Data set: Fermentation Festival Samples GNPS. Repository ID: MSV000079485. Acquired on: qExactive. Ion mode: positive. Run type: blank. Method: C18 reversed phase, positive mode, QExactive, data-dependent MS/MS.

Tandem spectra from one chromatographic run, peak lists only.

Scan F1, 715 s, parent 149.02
{"peaks": [[105.0337, 12.0], [107.9507, 24.0], [111.0441, 1.9], [115.9700, 4.8], [121.0284, 15.8], [121.1014, 3.4], [125.9610, 16.1], [130.9663, 46.1], [131.0490, 6.0], [138.9857, 2.3], [149.0232, 100.0]]}

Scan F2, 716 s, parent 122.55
{"peaks": [[116.9663, 100.0], [117.9663, 41.9]]}

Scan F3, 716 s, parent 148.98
{"peaks": [[105.0337, 24.9], [107.9507, 42.8], [115.9701, 11.6], [121.0285, 35.0], [121.0394, 4.6], [121.1008, 8.5], [125.9609, 20.8], [130.9664, 73.2], [131.0492, 13.5], [138.9857, 7.4], [148.9769, 100.0]]}

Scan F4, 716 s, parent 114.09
{"peaks": [[108.9586, 4.5], [114.0915, 100.0]]}

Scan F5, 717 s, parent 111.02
{"peaks": [[102.6877, 100.0]]}

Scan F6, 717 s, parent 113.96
{"peaks": [[108.9585, 3.9], [113.9638, 100.0]]}

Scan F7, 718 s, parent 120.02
{"peaks": [[102.0134, 11.0], [102.0913, 3.6], [114.9710, 100.0], [120.0237, 80.8]]}

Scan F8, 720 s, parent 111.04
{"peaks": [[111.0442, 62.2], [111.0806, 100.0]]}

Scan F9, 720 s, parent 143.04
{"peaks": [[102.0132, 17.8], [107.0857, 3.7], [113.9639, 22.7], [114.9659, 46.2], [116.9661, 14.2], [117.9660, 12.6], [118.9621, 7.9], [119.9616, 4.2], [120.0236, 100.0], [125.0960, 9.3], [131.9741, 4.9], [132.9761, 13.1], [140.9813, 6.8]]}

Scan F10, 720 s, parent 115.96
{"peaks": [[113.9636, 87.5], [115.9638, 100.0]]}
